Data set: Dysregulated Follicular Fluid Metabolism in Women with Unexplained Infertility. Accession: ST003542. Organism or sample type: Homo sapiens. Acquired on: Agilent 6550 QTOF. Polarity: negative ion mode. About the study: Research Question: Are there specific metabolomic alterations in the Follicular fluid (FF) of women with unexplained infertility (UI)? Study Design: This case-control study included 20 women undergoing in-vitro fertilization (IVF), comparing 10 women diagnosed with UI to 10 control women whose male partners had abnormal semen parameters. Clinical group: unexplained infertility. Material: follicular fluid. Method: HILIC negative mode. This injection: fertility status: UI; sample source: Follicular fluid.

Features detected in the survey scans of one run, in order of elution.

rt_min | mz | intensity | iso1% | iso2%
20.76 | 524.9923 | 1.1e3 | - | -
20.76 | 511.0005 | 1.1e3 | - | -
20.76 | 572.9950 | 1.0e3 | - | -
20.76 | 364.9965 | 9.9e2 | - | -
20.76 | 848.0207 | 8.9e2 | - | -
20.76 | 474.9934 | 8.5e2 | - | -
20.76 | 830.0129 | 8.4e2 | - | -
20.79 | 268.9819 | 2.8e3 | - | -
20.79 | 370.9895 | 2.7e3 | - | -
20.79 | 288.9879 | 2.1e3 | - | -
20.79 | 318.9793 | 2.1e3 | - | -
20.79 | 300.9874 | 2.1e3 | - | -
20.79 | 925.0192 | 1.6e3 | - | -
20.79 | 689.0062 | 1.5e3 | - | -
20.79 | 328.9820 | 1.5e3 | - | -
20.79 | 434.9989 | 1.5e3 | - | -
20.79 | 899.0190 | 1.4e3 | - | -
20.79 | 320.9934 | 1.3e3 | - | -
20.79 | 965.0282 | 1.3e3 | - | -
20.79 | 496.9935 | 1.3e3 | - | -
20.79 | 837.0121 | 1.3e3 | - | -
20.79 | 466.9994 | 1.2e3 | - | -
20.79 | 380.9916 | 1.2e3 | - | -
20.79 | 747.0146 | 1.2e3 | - | -
20.79 | 607.0006 | 1.2e3 | - | -
20.79 | 823.0127 | 1.2e3 | - | -
20.79 | 871.0160 | 1.2e3 | - | -
20.79 | 476.9943 | 1.2e3 | - | -
20.79 | 412.9957 | 1.2e3 | - | -
20.79 | 406.9811 | 1.1e3 | - | -
20.79 | 613.0027 | 1.0e3 | - | -
20.79 | 645.0042 | 1.0e3 | - | -
20.79 | 208.8417 | 9.9e2 | - | -
20.79 | 850.0219 | 9.2e2 | - | -
20.79 | 790.0224 | 8.9e2 | - | -
20.79 | 940.0277 | 8.7e2 | - | -
20.79 | 882.0252 | 8.5e2 | - | -
20.79 | 204.9865 | 8.0e2 | - | -
20.83 | 799.0174 | 1.5e3 | - | -
20.83 | 316.9831 | 1.3e3 | - | -
20.83 | 943.0292 | 1.3e3 | 66 | 101
20.83 | 781.0129 | 1.3e3 | - | -
20.83 | 278.9849 | 1.3e3 | - | -
20.83 | 903.0230 | 1.3e3 | 74 | -
20.83 | 927.0223 | 1.3e3 | - | -
20.83 | 236.1014 | 1.3e3 | - | -
20.83 | 929.0215 | 1.2e3 | - | -
20.83 | 721.0099 | 1.2e3 | - | -
20.83 | 853.0140 | 1.2e3 | - | -
20.83 | 863.0179 | 1.2e3 | 75 | -
20.83 | 757.0085 | 1.2e3 | - | -
20.83 | 298.9911 | 1.2e3 | - | -
20.83 | 534.9935 | 1.2e3 | - | -
20.83 | 356.9860 | 1.2e3 | - | -
20.83 | 634.9972 | 1.2e3 | - | -
20.83 | 548.9995 | 1.1e3 | - | -
20.83 | 669.0054 | 1.1e3 | - | -
20.83 | 653.0077 | 1.1e3 | - | -
20.83 | 715.0072 | 1.0e3 | - | -
20.83 | 663.0027 | 1.0e3 | - | -
20.83 | 880.0228 | 9.9e2 | - | -
20.83 | 614.9940 | 9.7e2 | - | -
20.83 | 282.7734 | 8.9e2 | - | -
20.83 | 822.0201 | 8.8e2 | - | -
20.83 | 876.0177 | 8.7e2 | - | -
20.83 | 836.0220 | 8.4e2 | - | -
20.83 | 818.0166 | 8.1e2 | - | -
20.83 | 960.0223 | 8.1e2 | - | -
20.90 | 256.9821 | 2.4e3 | - | -
20.90 | 105.9579 | 2.1e3 | - | -
20.90 | 693.0039 | 1.4e3 | - | -
20.90 | 873.0197 | 1.4e3 | - | -
20.90 | 917.0193 | 1.4e3 | 64 | -
20.90 | 783.0110 | 1.3e3 | - | -
20.90 | 777.0111 | 1.3e3 | - | -
20.90 | 236.9770 | 1.2e3 | - | -
20.90 | 807.0101 | 1.2e3 | - | -
20.90 | 847.0167 | 1.2e3 | - | -
20.90 | 815.0203 | 1.2e3 | - | -
20.90 | 593.0016 | 1.2e3 | - | -
20.90 | 509.0008 | 1.1e3 | - | -
20.90 | 530.9981 | 1.1e3 | - | -
20.90 | 964.0348 | 1.1e3 | - | -
20.90 | 848.9173 | 1.0e3 | - | -
20.90 | 942.0298 | 9.5e2 | - | -
20.90 | 916.0218 | 9.4e2 | - | -
20.90 | 868.0285 | 8.9e2 | - | -
20.90 | 992.0271 | 8.9e2 | - | -
20.90 | 938.0268 | 8.7e2 | - | -
20.90 | 310.9904 | 8.4e2 | - | -
20.92 | 666.0480 | 2.9e3 | - | -
20.92 | 939.0249 | 1.4e3 | - | -
20.92 | 877.0176 | 1.4e3 | - | -
20.92 | 935.0239 | 1.4e3 | - | -
20.92 | 859.0160 | 1.4e3 | - | -
20.92 | 682.9362 | 1.3e3 | - | -
20.92 | 851.0163 | 1.3e3 | - | -
20.92 | 921.0256 | 1.3e3 | 70 | -
20.92 | 681.0089 | 1.2e3 | - | -
20.92 | 869.0166 | 1.2e3 | 67 | -
20.92 | 791.0167 | 1.2e3 | - | -
20.92 | 253.0166 | 1.2e3 | - | -
20.92 | 639.0017 | 1.2e3 | - | -
20.92 | 767.0136 | 1.2e3 | 74 | -
20.92 | 398.9897 | 1.1e3 | - | -
20.92 | 759.0099 | 1.1e3 | - | -
20.92 | 589.0028 | 1.1e3 | - | -
20.92 | 605.0015 | 1.1e3 | - | -
20.92 | 312.9903 | 1.0e3 | - | -
20.92 | 460.9945 | 1.0e3 | - | -
20.92 | 543.0016 | 9.8e2 | - | -
20.92 | 976.0243 | 9.3e2 | - | -
20.92 | 426.9943 | 9.2e2 | - | -
20.92 | 966.0354 | 8.3e2 | - | -
20.92 | 894.0258 | 8.2e2 | - | -
20.92 | 334.9905 | 8.1e2 | - | -
20.92 | 428.9960 | 8.1e2 | - | -
20.94 | 238.9913 | 2.5e3 | - | -
20.94 | 949.0238 | 1.5e3 | - | -
20.94 | 206.9864 | 1.5e3 | - | -
20.94 | 889.0188 | 1.4e3 | - | -
20.94 | 855.0159 | 1.4e3 | - | -
20.94 | 955.0274 | 1.3e3 | - | -
20.94 | 282.9953 | 1.2e3 | - | -
20.94 | 985.0298 | 1.2e3 | - | -
20.94 | 911.0196 | 1.2e3 | - | -
20.94 | 577.0005 | 1.2e3 | - | -
20.94 | 795.0084 | 1.2e3 | - | -
20.94 | 765.0117 | 1.2e3 | - | -
20.94 | 821.0100 | 1.2e3 | - | -
20.94 | 891.0202 | 1.2e3 | - | -
20.94 | 295.1728 | 1.1e3 | - | -
20.94 | 609.0054 | 1.1e3 | - | -
20.94 | 581.0044 | 9.6e2 | - | -
20.94 | 568.9995 | 8.9e2 | - | -
20.94 | 962.0302 | 8.7e2 | - | -
20.94 | 522.9954 | 8.7e2 | - | -
20.97 | 148.9494 | 2.1e3 | - | -
20.97 | 943.0208 | 1.5e3 | - | -
20.97 | 250.9904 | 1.5e3 | - | -
20.97 | 106.0018 | 1.5e3 | - | -
20.97 | 959.0246 | 1.4e3 | - | -
20.97 | 997.0238 | 1.3e3 | - | -
20.97 | 389.1131 | 1.3e3 | - | -
20.97 | 290.9848 | 1.3e3 | - | -
20.97 | 234.9812 | 1.3e3 | - | -
20.97 | 881.0182 | 1.3e3 | - | -
20.97 | 498.9971 | 1.3e3 | - | -
20.97 | 865.0156 | 1.2e3 | 84 | -
20.97 | 957.0228 | 1.2e3 | - | -
20.97 | 983.0316 | 1.2e3 | - | -
20.97 | 659.0075 | 1.1e3 | - | -
20.97 | 329.9952 | 1.1e3 | - | -
20.97 | 741.0140 | 1.0e3 | - | -
20.97 | 954.0255 | 9.6e2 | - | -
20.97 | 361.0976 | 9.6e2 | - | -
20.97 | 972.0320 | 9.5e2 | - | -
20.97 | 563.0044 | 8.6e2 | - | -
20.97 | 900.0249 | 8.4e2 | - | -
20.97 | 330.9765 | 8.4e2 | - | -
20.97 | 800.0206 | 8.2e2 | - | -
21.02 | 991.0295 | 1.5e3 | - | -
21.02 | 977.0244 | 1.4e3 | - | -
21.02 | 947.0271 | 1.4e3 | - | -
21.02 | 979.0270 | 1.4e3 | 68 | -
21.02 | 849.0189 | 1.3e3 | - | -
21.02 | 779.0122 | 1.3e3 | - | -
21.02 | 931.0221 | 1.3e3 | - | -
21.02 | 917.0280 | 1.3e3 | - | -
21.02 | 973.0259 | 1.3e3 | 63 | -
21.02 | 314.9965 | 1.3e3 | - | -
21.02 | 883.0160 | 1.2e3 | - | -
21.02 | 665.0026 | 1.1e3 | - | -
21.02 | 161.0070 | 1.1e3 | - | -
21.02 | 928.0292 | 1.0e3 | - | -
21.02 | 996.0294 | 7.9e2 | - | -
21.10 | 235.0970 | 1.6e3 | - | -
21.10 | 221.0814 | 1.6e3 | - | -
21.10 | 989.0273 | 1.4e3 | - | -
21.10 | 941.0235 | 1.4e3 | - | -
21.10 | 895.0193 | 1.4e3 | 64 | -
21.10 | 679.0027 | 1.3e3 | - | -
21.10 | 327.0091 | 1.0e3 | - | -
21.10 | 443.1661 | 9.4e2 | - | -
21.12 | 371.1082 | 1.8e3 | - | -
21.12 | 961.0260 | 1.4e3 | - | -
21.12 | 987.0269 | 1.3e3 | - | -
21.12 | 126.0279 | 1.0e3 | - | -
21.12 | 530.2025 | 9.0e2 | - | -
21.13 | 648.9065 | 2.5e3 | - | -
21.13 | 558.1964 | 7.3e2 | - | -
21.13 | 436.9965 | 7.1e2 | - | -
21.16 | 744.9484 | 1.0e3 | - | -
21.16 | 910.0249 | 9.2e2 | - | -
21.21 | 346.8665 | 2.4e3 | - | -
21.21 | 366.9354 | 1.3e3 | - | -
21.26 | 532.9196 | 2.4e3 | - | -
21.26 | 560.8678 | 2.2e3 | - | -
21.26 | 534.9163 | 1.0e3 | - | -
21.26 | 630.9549 | 8.5e2 | - | -
